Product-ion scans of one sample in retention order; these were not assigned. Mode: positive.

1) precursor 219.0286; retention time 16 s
idx m/z Abundance
1 219.0276 999
2 177.0634 185
3 149.9977 140
4 178.0325 56
5 130.0919 44
6 177.0225 44
7 158.9939 42
8 202.0586 40
9 82.9218 37
10 128.0677 37
11 129.1024 35
12 151.9812 35
13 147.1134 34
14 104.1063 32

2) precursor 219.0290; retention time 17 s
idx m/z Abundance
1 219.0278 999
2 200.1089 260
3 84.0795 245
4 90.0546 234
5 120.0750 187
6 209.1318 187
7 87.0423 182
8 144.1062 182
9 175.1193 182
10 194.0763 177
11 76.0706 172
12 160.0200 172
13 111.0405 166
14 132.1002 161

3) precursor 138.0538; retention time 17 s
idx m/z Abundance
1 121.0405 999
2 138.0536 553
3 93.0451 56
4 95.0600 52
5 122.0450 42
6 97.0409 26
7 119.0367 24
8 121.0650 21

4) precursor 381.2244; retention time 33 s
idx m/z Abundance
1 204.0876 999
2 250.1294 636
3 186.0774 463
4 138.0542 358
5 144.0687 290
6 126.0559 230
7 251.1354 179
8 168.0691 81
9 137.0463 71
10 98.0651 41
11 203.0536 41
12 84.0425 40
13 295.1672 39
14 339.2137 38

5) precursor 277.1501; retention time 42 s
idx m/z Abundance
1 230.1397 999
2 258.1370 765
3 212.1264 419
4 88.0369 254
5 248.1488 227
6 132.0991 199
7 186.0828 177
8 104.0541 162
9 168.1026 157
10 147.1163 155
11 97.0298 142
12 127.0458 137
13 120.0830 122
14 161.0702 122

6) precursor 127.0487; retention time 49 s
idx m/z Abundance
1 127.0478 999
2 84.9582 463
3 110.0216 92
4 110.0539 86
5 120.9798 82
6 112.9921 67

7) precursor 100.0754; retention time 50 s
idx m/z Abundance
1 100.0753 999
2 91.9612 134
3 96.5324 134

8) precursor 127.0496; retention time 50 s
idx m/z Abundance
1 127.0471 999
2 84.9602 710
3 102.9718 200
4 109.0252 100
5 110.0254 76
6 113.9576 76
7 112.1092 41

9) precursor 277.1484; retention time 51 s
idx m/z Abundance
1 230.1417 999
2 132.1065 561
3 258.1436 508
4 159.0801 349
5 144.1048 300
6 161.0707 289
7 277.1504 275
8 260.0841 243
9 86.0975 240
10 260.1451 233
11 212.1284 208
12 144.0676 169
13 140.1071 162
14 147.0601 162

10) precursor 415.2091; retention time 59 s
idx m/z Abundance
1 250.1305 999
2 204.0895 979
3 138.0577 464
4 144.0685 437
5 126.0559 340
6 186.0796 267
7 168.0659 217
8 205.0903 177
9 120.0800 147
10 166.0870 120
11 272.1128 111
12 333.9683 111
13 339.2330 109
14 187.1106 106

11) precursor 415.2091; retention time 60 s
idx m/z Abundance
1 250.1296 999
2 204.0879 962
3 186.0792 368
4 138.0547 267
5 251.1374 242
6 126.0555 240
7 120.0823 224
8 272.1128 167
9 144.0636 146
10 137.0484 130
11 168.0655 130
12 166.0922 92
13 205.0836 83
14 264.0043 81

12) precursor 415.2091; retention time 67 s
idx m/z Abundance
1 250.1325 999
2 204.0897 996
3 126.0562 623
4 186.0782 381
5 137.0475 322
6 166.0910 251
7 205.0901 245
8 138.0551 204
9 251.1333 195
10 144.0645 171
11 272.1083 154
12 231.0837 136
13 243.0371 118
14 357.2302 115

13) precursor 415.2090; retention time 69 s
idx m/z Abundance
1 204.0904 999
2 250.1312 879
3 186.0792 408
4 126.0542 392
5 138.0563 356
6 144.0657 334
7 137.0499 305
8 166.0869 228
9 168.0681 158
10 140.0703 109
11 400.2282 99
12 205.0880 93
13 251.1311 93
14 335.1272 89

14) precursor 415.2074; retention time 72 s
idx m/z Abundance
1 204.0870 999
2 250.1312 772
3 126.0572 266
4 144.0677 212
5 138.0529 199
6 166.0878 192
7 137.0464 181
8 120.0813 163
9 205.0898 133
10 186.0754 104
11 251.1361 102
12 413.2042 75
13 413.2596 73
14 127.0393 68

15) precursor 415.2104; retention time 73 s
idx m/z Abundance
1 250.1299 999
2 204.0872 851
3 126.0561 584
4 137.0460 385
5 186.0784 343
6 166.0898 267
7 251.1380 208
8 138.0562 203
9 144.0677 187
10 120.0814 96
11 272.1096 74
12 353.1754 69
13 132.1006 62
14 108.0806 61

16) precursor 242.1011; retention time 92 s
idx m/z Abundance
1 242.0996 999
2 127.0504 710
3 117.0582 224
4 86.0969 195
5 132.1006 141
6 173.9902 136
7 88.0785 100
8 219.0570 100
9 195.0197 97
10 197.1363 97
11 200.1549 94
12 224.1147 94
13 176.0219 91
14 120.0833 88

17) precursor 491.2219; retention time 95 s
idx m/z Abundance
1 272.1133 999
2 273.1176 116
3 274.1219 47
4 242.1012 31
5 489.2407 30
6 489.1605 27
7 231.0779 23
8 489.2673 23
9 270.1903 22
10 473.2258 22
11 272.1608 21
12 422.1877 20

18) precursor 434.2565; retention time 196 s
idx m/z Abundance
1 116.0717 999
2 120.0802 952
3 88.0376 834
4 86.0951 804
5 329.2188 603
6 219.1521 526
7 414.2054 520
8 136.0756 485
9 311.2076 479
10 216.1338 473
11 267.1243 473
12 231.1238 443
13 110.0699 432
14 180.1019 432

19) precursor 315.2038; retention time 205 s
idx m/z Abundance
1 237.1635 999
2 255.1691 888
3 300.1984 744
4 168.1407 496
5 186.1511 467
6 212.1624 410
7 299.2044 370
8 147.1193 341
9 267.1761 291
10 194.1592 273
11 129.1060 244
12 238.1648 241
13 313.1575 237
14 296.1736 226

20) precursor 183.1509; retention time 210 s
idx m/z Abundance
1 156.1392 999
2 183.1526 659
3 159.9710 97
4 157.1407 87
5 83.0271 60
6 85.0277 46
7 154.1295 43
8 113.0216 41
9 147.0922 40
10 177.9853 40
11 140.9543 37
12 158.9808 34
13 126.0548 31
14 141.9584 29

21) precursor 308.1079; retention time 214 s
idx m/z Abundance
1 130.0658 999
2 308.1063 210
3 131.0688 114
4 196.1366 91
5 168.1386 83
6 306.1866 53
7 181.1020 52
8 244.1307 44
9 156.0777 39
10 291.1953 34
11 194.1165 29
12 116.0159 27
13 245.1592 27
14 275.2066 26

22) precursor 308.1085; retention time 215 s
idx m/z Abundance
1 130.0656 999
2 196.1385 308
3 308.1086 267
4 244.1234 132
5 168.1413 114
6 131.0676 112
7 289.1559 109
8 306.1815 107
9 292.1984 70
10 291.1968 69
11 181.1159 59
12 175.1097 58
13 293.2100 54
14 126.0880 52

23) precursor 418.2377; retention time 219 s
idx m/z Abundance
1 418.2365 999
2 402.2071 402
3 403.1122 314
4 110.0712 288
5 159.0939 237
6 188.0706 221
7 213.1631 221
8 116.0719 214
9 416.1743 206
10 144.0855 185
11 416.2173 185
12 84.0804 183
13 398.1725 180
14 202.1241 155

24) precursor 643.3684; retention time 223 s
idx m/z Abundance
1 333.1796 999
2 643.3705 290
3 334.1806 155
4 236.1252 125
5 641.3253 108
6 136.0748 83
7 86.0957 63
8 120.0821 61
9 640.3323 58
10 319.1654 57
11 213.1221 55
12 187.1063 51
13 286.1526 45
14 641.6812 44

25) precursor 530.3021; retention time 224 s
idx m/z Abundance
1 530.2999 999
2 217.1340 241
3 150.0603 171
4 415.2392 169
5 120.0826 168
6 360.1936 164
7 86.0964 155
8 213.1275 138
9 527.2972 135
10 416.7366 130
11 171.1133 126
12 227.1783 116
13 136.0807 106
14 333.1775 103

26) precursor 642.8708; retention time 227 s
idx m/z Abundance
1 642.8722 999
2 212.1057 142
3 295.1459 130
4 319.1670 89
5 255.1483 76
6 279.1031 74
7 195.0785 65
8 136.0764 59
9 251.1107 55
10 640.3510 53
11 634.3656 52
12 187.1449 51
13 641.3123 51
14 183.1533 50

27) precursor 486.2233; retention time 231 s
idx m/z Abundance
1 484.3044 999
2 349.1426 561
3 345.1449 270
4 486.2259 155
5 229.1602 135
6 484.2444 132
7 168.0677 114
8 86.0964 109
9 385.2361 107
10 138.0914 100
11 203.0512 97
12 449.3262 87
13 467.2765 85
14 155.1112 78

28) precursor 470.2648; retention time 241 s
idx m/z Abundance
1 470.2657 999
2 345.1813 744
3 180.1018 296
4 344.1763 231
5 468.2510 200
6 285.1623 166
7 166.0891 118
8 346.1821 115
9 295.2300 89
10 189.1122 88
11 269.1291 88
12 347.1581 86
13 277.2177 74
14 271.1409 67

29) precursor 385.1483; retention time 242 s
idx m/z Abundance
1 385.1485 999
2 301.1555 304
3 159.1178 148
4 145.0993 141
5 383.2097 124
6 302.1575 121
7 209.0477 118
8 133.1055 112
9 86.0946 108
10 116.0708 104
11 197.1350 102
12 227.1198 98
13 213.0788 94
14 331.1927 94

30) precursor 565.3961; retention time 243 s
idx m/z Abundance
1 565.3970 999
2 120.0824 118
3 175.1186 69
4 562.3367 63
5 563.3539 62
6 563.2816 53
7 359.1670 48
8 215.1410 47
9 133.0865 45
10 482.2329 44
11 337.2472 37
12 184.1101 33
13 470.3311 32
14 562.2998 31

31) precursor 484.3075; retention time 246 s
idx m/z Abundance
1 484.3082 999
2 482.2278 64
3 361.1772 63
4 468.2508 48
5 180.1060 44
6 368.1992 43
7 482.2986 42
8 116.0719 37
9 203.0497 36
10 466.2949 33
11 241.1220 33
12 157.1021 33
13 359.1624 32
14 223.1151 30

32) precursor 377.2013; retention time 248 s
idx m/z Abundance
1 277.2191 999
2 295.2299 775
3 245.1405 661
4 99.0822 298
5 179.1461 266
6 339.2344 244
7 296.2336 231
8 278.2256 218
9 357.2535 205
10 227.1285 195
11 377.1978 195
12 163.1111 178
13 125.0955 172
14 234.1139 158

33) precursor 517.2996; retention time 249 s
idx m/z Abundance
1 517.2999 999
2 462.2646 154
3 480.2772 151
4 130.0532 120
5 420.2531 95
6 514.2908 83
7 86.0941 78
8 201.1242 67
9 126.0200 67
10 463.2702 63
11 515.2429 63
12 515.3350 62
13 335.2444 61
14 120.0839 59

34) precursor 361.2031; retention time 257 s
idx m/z Abundance
1 361.2021 999
2 341.2498 207
3 145.1012 142
4 166.0886 127
5 288.1624 123
6 268.1949 117
7 262.9005 115
8 359.1918 115
9 343.2039 113
10 97.1017 111
11 161.0989 111
12 279.2302 111
13 156.1389 107
14 309.2024 107

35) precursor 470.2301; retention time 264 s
idx m/z Abundance
1 345.1452 999
2 470.2300 447
3 346.1506 178
4 213.1008 51
5 180.1030 40
6 468.2586 38
7 89.0593 36
8 267.1180 34
9 133.0849 31
10 243.1478 30
11 189.1148 30
12 266.1228 30
13 455.2392 28
14 166.0907 28

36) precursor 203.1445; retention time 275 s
idx m/z Abundance
1 203.1467 999
2 155.0878 191
3 185.1286 154
4 157.1025 115
5 170.1088 78
6 143.0863 76
7 188.1174 73
8 133.1018 66
9 130.0761 64
10 160.0897 64
11 173.0977 59
12 121.0649 56
13 141.0701 56
14 160.1236 49

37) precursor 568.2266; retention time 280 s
idx m/z Abundance
1 545.2086 999
2 355.2645 556
3 527.1965 555
4 411.2238 304
5 373.2744 301
6 429.2334 237
7 546.2149 182
8 393.2098 161
9 447.2437 136
10 465.2532 132
11 412.2280 126
12 528.2052 124
13 547.2176 97
14 89.0598 94

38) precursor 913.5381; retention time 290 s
idx m/z Abundance
1 373.2747 999
2 355.2643 809
3 371.2599 649
4 425.2906 314
5 353.2512 285
6 374.2773 242
7 389.2686 238
8 413.2644 231
9 815.5717 215
10 407.2808 190
11 356.2697 180
12 913.5373 179
13 506.2733 165
14 390.2739 162

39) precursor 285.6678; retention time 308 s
idx m/z Abundance
1 224.1286 999
2 215.1231 671
3 242.1394 588
4 260.1502 499
5 251.1434 497
6 272.1567 490
7 233.1330 472
8 283.1641 229
9 193.0428 172
10 206.1179 143
11 274.1574 135
12 179.0849 125
13 196.0981 123
14 211.1540 123

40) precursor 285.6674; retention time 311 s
idx m/z Abundance
1 224.1264 999
2 233.1317 512
3 242.1375 437
4 215.1260 372
5 251.1417 358
6 260.1467 320
7 272.1618 295
8 206.1125 156
9 263.1456 141
10 165.0835 100
11 200.1155 100
12 245.1412 100
13 187.1100 93
14 109.1026 90

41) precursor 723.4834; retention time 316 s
idx m/z Abundance
1 373.2751 999
2 355.2656 705
3 315.1980 328
4 391.2834 253
5 353.2503 233
6 356.2704 178
7 374.2818 166
8 407.2880 163
9 371.2632 126
10 269.1899 113
11 337.2524 100
12 251.1808 91
13 316.2026 88
14 297.1845 85

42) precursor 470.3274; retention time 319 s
idx m/z Abundance
1 470.3276 999
2 446.2805 339
3 447.2435 311
4 446.7825 242
5 437.2770 209
6 355.2652 138
7 437.7765 104
8 429.2325 97
9 465.2546 87
10 447.2844 78
11 431.2786 78
12 448.7832 78
13 419.2644 61
14 448.2445 58

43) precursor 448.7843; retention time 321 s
idx m/z Abundance
1 447.2719 999
2 447.2415 710
3 446.2745 686
4 437.2775 676
5 446.7836 607
6 429.2341 419
7 355.2600 338
8 436.2692 274
9 410.2546 272
10 428.2641 247
11 373.2772 239
12 419.2620 237
13 437.7752 237
14 389.2668 227

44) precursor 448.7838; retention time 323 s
idx m/z Abundance
1 447.2446 999
2 446.2804 688
3 437.2761 681
4 437.7752 360
5 355.2693 286
6 411.2329 280
7 389.2699 251
8 447.2034 212
9 446.7857 199
10 419.2657 192
11 353.2461 185
12 429.2332 179
13 428.2714 177
14 159.1164 165

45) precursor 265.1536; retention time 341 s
idx m/z Abundance
1 224.1271 999
2 242.1380 798
3 215.1210 487
4 233.1315 418
5 254.1465 410
6 251.1427 274
7 206.1157 215
8 81.0695 210
9 217.0787 128
10 263.1505 127
11 232.1277 121
12 107.0838 97
13 196.0957 90
14 201.1669 82

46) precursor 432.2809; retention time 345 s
idx m/z Abundance
1 432.2828 999
2 430.3153 753
3 413.3086 226
4 415.3206 148
5 395.2960 82
6 355.2646 76
7 287.2215 74
8 414.2878 73
9 159.1181 68
10 413.2699 59
11 119.0864 58
12 325.2367 57
13 133.1029 55
14 171.1163 50

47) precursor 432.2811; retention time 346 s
idx m/z Abundance
1 432.2808 999
2 430.3171 535
3 413.3091 208
4 415.3256 117
5 414.3094 85
6 416.3239 75
7 373.2744 61
8 173.1312 54
9 395.2672 54
10 288.2319 53
11 413.2581 50
12 430.2627 49
13 409.1903 48
14 159.1174 47

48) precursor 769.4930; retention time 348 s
idx m/z Abundance
1 355.2658 999
2 373.2748 916
3 279.2331 386
4 356.2686 308
5 374.2783 195
6 357.2799 119
7 375.2886 84
8 280.2386 75
9 145.1036 73
10 391.2831 55
11 409.2859 52
12 119.0872 52
13 245.1557 52
14 389.2749 50

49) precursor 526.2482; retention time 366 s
idx m/z Abundance
1 197.0824 999
2 526.2498 268
3 524.3130 185
4 523.2816 169
5 523.3160 156
6 169.0840 89
7 524.3745 89
8 489.3202 88
9 285.1550 80
10 198.0871 78
11 181.0920 75
12 123.1163 73
13 133.1013 73
14 211.0998 72

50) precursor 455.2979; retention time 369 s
idx m/z Abundance
1 455.2993 999
2 413.2684 114
3 453.2910 107
4 453.2358 91
5 453.1841 86
6 421.2555 56
7 371.2093 50
8 419.2780 50
9 119.0888 50
10 231.1786 50
11 435.3068 47
12 268.1589 46
13 143.0888 45
14 251.1833 44

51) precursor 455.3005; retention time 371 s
idx m/z Abundance
1 455.2986 999
2 453.2515 137
3 453.2823 103
4 271.2316 100
5 291.2137 90
6 269.1086 78
7 135.1216 72
8 211.1168 72
9 399.2849 63
10 163.1501 61
11 221.1518 61
12 417.3126 60
13 235.1174 58
14 143.0867 57

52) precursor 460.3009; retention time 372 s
idx m/z Abundance
1 442.2771 999
2 209.1327 485
3 428.3192 445
4 457.3240 409
5 457.3403 353
6 321.2596 321
7 173.1001 293
8 446.3226 289
9 458.3459 289
10 300.1942 285
11 351.2350 273
12 265.0683 261
13 441.2822 257
14 423.2724 253

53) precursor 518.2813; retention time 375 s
idx m/z Abundance
1 495.2657 999
2 467.2692 683
3 431.2475 531
4 413.2378 402
5 449.2634 350
6 468.2727 322
7 496.2737 299
8 515.3726 252
9 450.2626 228
10 373.2685 185
11 395.2264 182
12 389.2691 178
13 515.3063 171
14 499.2926 169

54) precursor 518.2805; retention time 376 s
idx m/z Abundance
1 495.2626 999
2 413.2366 741
3 431.2487 605
4 467.2722 528
5 449.2585 489
6 468.2709 323
7 432.2524 305
8 515.3498 254
9 353.2504 236
10 515.2960 235
11 395.2321 227
12 371.2533 225
13 389.2686 203
14 133.1034 201

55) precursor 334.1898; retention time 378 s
idx m/z Abundance
1 334.1892 999
2 287.2101 794
3 257.1605 749
4 163.1504 529
5 197.1384 500
6 137.0451 441
7 92.9818 389
8 223.1663 353
9 271.2015 323
10 296.1285 323
11 135.1207 294
12 116.0585 257
13 273.1837 250
14 315.6840 250

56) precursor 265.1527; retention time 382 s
idx m/z Abundance
1 245.1404 999
2 254.1441 840
3 244.1168 822
4 224.1238 548
5 235.1138 521
6 123.1193 469
7 215.1233 460
8 212.1634 442
9 252.1340 398
10 222.9837 345
11 247.0726 336
12 259.0479 336
13 206.8094 327
14 229.1053 318

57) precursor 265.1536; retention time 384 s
idx m/z Abundance
1 254.1555 999
2 224.1328 594
3 95.0885 531
4 200.1100 531
5 245.1097 459
6 195.1016 378
7 235.1227 378
8 112.0177 333
9 151.0771 324
10 241.1402 324
11 215.1194 315
12 233.0912 315
13 172.1175 297
14 201.1326 297

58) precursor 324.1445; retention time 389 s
idx m/z Abundance
1 324.1417 999
2 277.2144 406
3 277.1369 333
4 304.2396 254
5 175.1459 226
6 316.6625 220
7 79.0533 203
8 181.1235 198
9 133.1048 192
10 175.1157 192
11 214.0403 192
12 162.1144 181
13 271.2010 175
14 295.0897 175

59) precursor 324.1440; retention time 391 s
idx m/z Abundance
1 155.0361 999
2 130.0890 843
3 207.1749 796
4 267.1484 781
5 292.6774 781
6 123.0799 718
7 277.1390 703
8 173.1349 687
9 313.6587 687
10 276.1110 656
11 277.2164 593
12 305.1758 546
13 180.0630 531
14 294.9715 515

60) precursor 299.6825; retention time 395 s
idx m/z Abundance
1 265.1585 999
2 256.1534 803
3 247.1501 488
4 238.1432 301
5 268.1602 277
6 274.1637 230
7 280.2646 191
8 159.1212 133
9 281.2667 127
10 161.1346 117
11 277.1662 117
12 266.1670 116
13 147.1186 112
14 215.1185 107

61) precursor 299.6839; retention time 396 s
idx m/z Abundance
1 256.1532 999
2 265.1596 996
3 247.1486 422
4 286.1742 215
5 224.1290 202
6 215.1225 175
7 238.1397 161
8 274.1650 138
9 280.2668 128
10 268.1573 121
11 206.1138 116
12 229.1401 102
13 266.1602 100
14 241.1476 89

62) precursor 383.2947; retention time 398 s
idx m/z Abundance
1 383.2934 999
2 159.1172 150
3 337.2582 132
4 147.1189 128
5 145.1021 99
6 161.1326 84
7 365.2737 76
8 207.1380 63
9 95.0858 58
10 157.1003 56
11 338.2539 56
12 129.1039 54
13 201.1692 52
14 345.2436 52

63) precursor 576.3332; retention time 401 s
idx m/z Abundance
1 558.3213 999
2 264.2701 577
3 559.3222 280
4 282.2783 251
5 252.2710 228
6 265.2713 165
7 259.0380 155
8 528.3151 119
9 573.3036 117
10 241.0315 92
11 574.4180 92
12 537.2585 84
13 573.3549 84
14 161.1342 81

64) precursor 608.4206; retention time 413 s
idx m/z Abundance
1 357.2801 999
2 608.4207 925
3 449.2573 345
4 431.2471 264
5 413.2371 213
6 358.2823 179
7 450.2621 131
8 467.2688 126
9 395.2261 79
10 447.2440 75
11 339.2666 73
12 599.4253 71
13 599.9196 63
14 432.2510 58

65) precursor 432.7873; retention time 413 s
idx m/z Abundance
1 357.2800 999
2 421.2782 961
3 431.2466 806
4 412.2769 789
5 413.2376 599
6 412.7780 375
7 403.2740 358
8 421.7846 328
9 358.2853 269
10 395.2265 178
11 422.2846 146
12 414.2401 110
13 107.0855 100
14 394.2657 94

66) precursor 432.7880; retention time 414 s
idx m/z Abundance
1 412.2764 999
2 357.2796 798
3 421.2805 563
4 431.2469 484
5 412.7785 442
6 413.2376 414
7 421.7830 352
8 403.2715 220
9 358.2824 135
10 422.2816 96
11 411.2636 90
12 175.1502 90
13 395.2247 90
14 149.1355 89

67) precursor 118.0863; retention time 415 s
idx m/z Abundance
1 118.0864 999
2 118.0627 108
3 117.0673 28
4 117.1032 28
5 117.9740 28

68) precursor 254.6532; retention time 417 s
idx m/z Abundance
1 234.1407 999
2 225.1366 951
3 184.0955 263
4 233.1391 263
5 170.0819 193
6 216.1338 187
7 243.1423 187
8 177.0916 181
9 243.0841 160
10 161.1363 154
11 246.1473 151
12 203.0704 139
13 171.0318 136
14 219.0989 136

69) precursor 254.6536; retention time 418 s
idx m/z Abundance
1 234.1387 999
2 225.1345 994
3 243.1446 451
4 107.0863 330
5 170.0811 297
6 231.1823 232
7 253.1183 223
8 236.8878 209
9 246.1514 200
10 220.1455 186
11 233.1336 186
12 235.0481 181
13 97.0600 153
14 225.1077 153

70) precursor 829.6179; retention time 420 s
idx m/z Abundance
1 440.2785 999
2 357.2802 828
3 299.2597 443
4 401.3053 344
5 419.3160 233
6 358.2840 228
7 441.2811 175
8 383.2960 167
9 375.2924 138
10 829.6197 123
11 355.2629 117
12 307.2634 79
13 422.2669 67
14 300.2654 65

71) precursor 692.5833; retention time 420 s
idx m/z Abundance
1 282.2812 999
2 300.2916 773
3 357.2802 229
4 283.2846 197
5 301.2954 117
6 299.2026 75
7 252.2707 74
8 264.2706 61
9 358.2868 60
10 375.2910 52
11 284.2879 28
12 689.3828 28
13 339.2655 27
14 187.1485 22

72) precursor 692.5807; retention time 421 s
idx m/z Abundance
1 282.2810 999
2 300.2911 936
3 301.2960 252
4 283.2845 174
5 357.2805 115
6 252.2654 86
7 264.2692 81
8 286.2749 59
9 690.4559 52
10 284.2827 49
11 383.3005 49
12 223.1707 48
13 121.0987 41
14 358.2860 41

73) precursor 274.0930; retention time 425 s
idx m/z Abundance
1 228.0486 999
2 159.0288 208
3 229.0533 164
4 201.0429 126
5 195.0688 123
6 83.0861 119
7 167.0660 106
8 188.1008 92
9 266.1168 92
10 169.0572 89
11 173.0752 89
12 191.1079 89
13 254.2441 89
14 272.3003 89

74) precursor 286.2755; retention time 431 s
idx m/z Abundance
1 284.2960 999
2 256.2645 910
3 255.2191 880
4 183.0869 641
5 246.0889 626
6 284.0642 552
7 138.9266 537
8 151.0726 477
9 232.0578 477
10 108.0503 432
11 141.0705 432
12 221.0474 432
13 245.1458 432
14 276.1748 432

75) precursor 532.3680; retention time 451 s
idx m/z Abundance
1 532.3665 999
2 201.0693 175
3 529.3151 95
4 243.0905 94
5 263.2029 85
6 260.1199 76
7 529.3464 69
8 530.3158 63
9 207.1506 62
10 439.2298 54
11 499.3896 54
12 455.2950 52
13 149.1305 51
14 512.3629 49

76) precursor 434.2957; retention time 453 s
idx m/z Abundance
1 434.2928 999
2 432.3142 284
3 210.0806 258
4 134.0281 245
5 175.1143 238
6 417.3170 229
7 299.2490 219
8 213.1664 193
9 145.0649 186
10 109.1011 170
11 414.3175 166
12 432.2109 160
13 353.2302 153
14 223.1644 150

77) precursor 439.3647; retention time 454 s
idx m/z Abundance
1 439.3664 999
2 397.2679 90
3 158.0943 84
4 422.3362 66
5 264.2111 57
6 135.1177 56
7 437.2885 56
8 401.3026 55
9 302.2150 53
10 380.3174 53
11 175.1236 52
12 133.1052 51
13 223.1687 51
14 135.0796 49

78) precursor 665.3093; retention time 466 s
idx m/z Abundance
1 339.2918 999
2 340.2975 282
3 665.3124 190
4 155.0119 188
5 337.2746 150
6 647.2908 146
7 648.2960 83
8 211.0361 77
9 247.0662 58
10 234.9803 56
11 663.3729 50
12 133.1012 45
13 663.4522 41
14 229.0483 39

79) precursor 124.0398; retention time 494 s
idx m/z Abundance
1 124.0394 999
2 124.0864 273
3 123.0545 107
4 123.0927 21

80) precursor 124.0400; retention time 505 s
idx m/z Abundance
1 124.0404 999
2 124.0865 214
3 123.0535 112

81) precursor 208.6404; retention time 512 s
idx m/z Abundance
1 162.0117 999
2 168.0766 999
3 203.0694 982
4 150.0689 816
5 191.1828 733
6 107.0850 500
7 195.1172 483
8 151.0406 466
9 101.0955 450
10 185.0457 450
11 189.0444 416
12 95.0806 383
13 188.1289 366
14 199.0691 366

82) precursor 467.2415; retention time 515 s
idx m/z Abundance
1 467.2421 999
2 283.1790 67
3 465.3102 67
4 75.0454 43
5 149.1353 42
6 425.3067 41
7 447.3376 41
8 98.9851 39
9 149.0978 39
10 450.3284 37
11 89.0599 36
12 315.1644 36
13 271.2156 34
14 465.2314 34

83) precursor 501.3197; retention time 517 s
idx m/z Abundance
1 501.3223 999
2 499.3397 300
3 327.2896 271
4 498.3281 190
5 483.3189 82
6 89.0579 73
7 265.2509 70
8 138.0681 64
9 262.1583 63
10 481.3638 63
11 498.3893 61
12 184.0787 58
13 169.1099 55
14 132.1052 54

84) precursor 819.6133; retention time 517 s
idx m/z Abundance
1 357.3014 999
2 265.2549 446
3 517.2893 272
4 339.2912 258
5 358.3030 208
6 283.2648 182
7 247.2432 116
8 455.3352 87
9 266.2570 82
10 340.2911 81
11 184.0725 68
12 518.2957 61
13 164.1522 39
14 817.4788 39

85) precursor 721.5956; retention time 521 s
idx m/z Abundance
1 385.3130 999
2 403.3212 400
3 386.3156 317
4 421.3271 145
5 404.3253 120
6 387.3191 77
7 201.1655 76
8 339.2726 72
9 149.1331 68
10 215.1789 59
11 229.1986 54
12 283.2584 52
13 422.3387 50
14 277.2184 48

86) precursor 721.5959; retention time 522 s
idx m/z Abundance
1 385.3122 999
2 403.3214 546
3 386.3176 319
4 421.3354 154
5 404.3226 103
6 283.2672 101
7 339.2723 100
8 321.2560 83
9 223.1707 76
10 718.4613 60
11 719.4220 60
12 121.0978 44
13 188.1544 42
14 718.3838 39

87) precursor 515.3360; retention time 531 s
idx m/z Abundance
1 515.3328 999
2 341.3068 520
3 513.3577 176
4 342.3068 170
5 513.3148 144
6 462.2596 64
7 226.1082 58
8 499.3786 58
9 119.0879 56
10 127.1108 56
11 177.1096 56
12 181.1223 55
13 417.7547 55
14 133.0854 45

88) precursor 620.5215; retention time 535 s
idx m/z Abundance
1 321.2430 999
2 322.2440 156
3 322.2722 111
4 323.2754 27
5 617.4094 25

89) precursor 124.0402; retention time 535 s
idx m/z Abundance
1 124.0402 999
2 78.0312 38

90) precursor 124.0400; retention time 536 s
idx m/z Abundance
1 124.0393 999
2 124.0879 306
3 123.0558 87
4 123.0905 28
5 123.9632 25

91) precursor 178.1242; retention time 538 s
idx m/z Abundance
1 178.1248 999
2 119.0508 84

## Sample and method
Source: Mus musculus
Instrument: maXis
Preparation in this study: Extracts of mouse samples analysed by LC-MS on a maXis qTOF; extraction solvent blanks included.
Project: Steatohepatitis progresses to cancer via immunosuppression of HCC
